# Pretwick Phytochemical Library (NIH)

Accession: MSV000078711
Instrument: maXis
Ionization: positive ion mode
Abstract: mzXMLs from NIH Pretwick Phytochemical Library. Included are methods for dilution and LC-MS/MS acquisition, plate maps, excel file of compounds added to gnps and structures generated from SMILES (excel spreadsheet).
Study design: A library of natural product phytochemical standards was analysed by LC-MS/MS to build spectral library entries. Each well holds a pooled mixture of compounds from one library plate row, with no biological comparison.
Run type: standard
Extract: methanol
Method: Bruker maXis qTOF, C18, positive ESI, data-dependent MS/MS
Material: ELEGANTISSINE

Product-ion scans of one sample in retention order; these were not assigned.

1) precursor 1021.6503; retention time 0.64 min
strong (>30%): 132.982 254.983 552.799 710.642 754.721 821.075 874.092 943.942 943.998 945.013 946.012
medium (5-30%): 407.814 717.706 895.529

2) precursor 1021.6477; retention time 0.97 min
strong (>30%): 531.419 586.922 666.759 746.951 824.032 855.033 943.994 944.977 945.014 945.071
medium (5-30%): 447.160 724.724 875.665 944.557

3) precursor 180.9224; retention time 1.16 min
strong (>30%): 95.973 97.970 104.052 113.963 117.939 118.942 123.989 135.961 145.014 164.995

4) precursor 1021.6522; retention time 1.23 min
strong (>30%): 495.352 650.592 807.824 854.416 943.974 944.045 944.978 945.025
medium (5-30%): 107.966 407.496 560.193 810.247 850.615 873.627

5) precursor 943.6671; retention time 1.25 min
strong (>30%): 208.768 386.359 436.828 607.843 688.413 745.775 798.927 928.992
medium (5-30%): 123.157 441.874

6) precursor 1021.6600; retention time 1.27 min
strong (>30%): 171.063 449.367 524.809 538.018 592.702 693.744 740.263 752.268 875.752 943.974 943.993 944.993 946.685
medium (5-30%): 453.363

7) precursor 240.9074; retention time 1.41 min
strong (>30%): 101.951 169.969 176.206 195.087

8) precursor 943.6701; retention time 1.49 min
strong (>30%): 301.914 319.054 444.167 511.183 600.733 659.730 819.090
medium (5-30%): 841.426

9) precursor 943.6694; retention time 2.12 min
strong (>30%): 132.980 135.005 615.779 682.665 847.767 864.978 894.618 917.816
medium (5-30%): 213.814 580.723 631.724 746.194

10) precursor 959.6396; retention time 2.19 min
strong (>30%): 350.417 454.911 480.995 514.714 533.871 644.216 654.777 708.686 730.742 737.634 753.360 804.653 920.676 923.516

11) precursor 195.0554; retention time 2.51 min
strong (>30%): 116.932 138.953 156.956 174.983 177.904

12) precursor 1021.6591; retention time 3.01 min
strong (>30%): 217.076 228.005 403.984 810.122 916.224 943.995 944.985 946.000
medium (5-30%): 301.151 717.801 864.603 888.698 929.963 944.702

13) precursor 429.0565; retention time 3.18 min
strong (>30%): 157.892 158.962 162.878 163.060 190.081 204.107 205.075 220.096 229.100 262.125 288.872 298.800 380.952 397.179

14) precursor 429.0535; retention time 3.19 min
strong (>30%): 97.034 155.858 161.087 172.033 178.089 189.080 209.833 220.099 220.902 221.089 265.098 292.336 336.402 369.177

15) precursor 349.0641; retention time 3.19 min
strong (>30%): 103.029 139.818 221.008 225.087 268.081 283.000
medium (5-30%): 203.789 219.998 246.230

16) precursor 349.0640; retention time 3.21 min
strong (>30%): 128.955 136.973 144.875 152.060 152.979 167.073 240.116 244.043 312.318 332.159
medium (5-30%): 263.103

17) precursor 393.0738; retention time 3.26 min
strong (>30%): 132.982 150.052 176.941 200.070 260.918 262.138 265.202 314.881 322.105 374.862
medium (5-30%): 350.167

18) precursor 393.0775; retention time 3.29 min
strong (>30%): 149.022 183.802 186.929 187.071 207.043 219.862 237.073 238.088 272.203 273.834 307.134 333.168

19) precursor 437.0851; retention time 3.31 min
strong (>30%): 137.019 141.932 155.002 157.061 192.919 239.026 243.868 249.021 311.092 317.202 324.245 329.242 393.216 416.894

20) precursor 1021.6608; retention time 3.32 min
strong (>30%): 163.061 304.878 441.106 490.998 546.857 635.968 639.838 689.666 732.679 780.042 787.458 943.979 944.995
medium (5-30%): 293.143

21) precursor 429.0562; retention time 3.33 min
strong (>30%): 159.067 161.082 187.061 189.073 192.068 218.083 220.098 275.137 298.855 325.109 397.173 398.172
medium (5-30%): 183.074 413.221

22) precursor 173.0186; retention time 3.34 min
strong (>30%): 105.039 116.945 156.965

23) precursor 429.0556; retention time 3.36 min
strong (>30%): 160.074 187.063 189.077 190.044 218.083 220.096 221.101 397.177
medium (5-30%): 172.038 204.073 205.072 230.101 261.124 399.194

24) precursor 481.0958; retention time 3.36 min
strong (>30%): 129.098 167.863 170.047 200.923 236.173 240.018 242.014 303.871 325.263 338.215 341.219 404.785 414.950 479.451

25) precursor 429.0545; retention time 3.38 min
strong (>30%): 189.077 220.094 261.119 397.174
medium (5-30%): 167.075 175.053 175.093 187.063 188.067 218.082 221.097 232.095 273.121 340.154

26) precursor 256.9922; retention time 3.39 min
strong (>30%): 97.996 112.995 119.046 137.024 140.062 255.094
medium (5-30%): 96.020 112.017 138.021 141.020 164.942 173.055 210.128 242.069

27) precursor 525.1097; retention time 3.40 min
strong (>30%): 107.045 135.005 135.037 205.075 303.934 336.964 355.963 413.864 441.121 442.977 447.744 453.943 460.783 480.261

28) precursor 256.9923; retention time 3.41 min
strong (>30%): 96.021 119.046 123.119 130.997 137.020 138.021 147.037 152.060 182.940 198.922
medium (5-30%): 117.031 133.044 215.063 230.944

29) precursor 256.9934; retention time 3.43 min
strong (>30%): 112.127 112.929 129.073 137.024 138.030 166.078 171.060 193.052 197.975 200.072 211.092 239.065

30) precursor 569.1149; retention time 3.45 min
strong (>30%): 177.058 196.971 239.023 270.993 304.101 328.902 423.971 559.058 562.480 565.983
medium (5-30%): 156.904 335.180 566.120
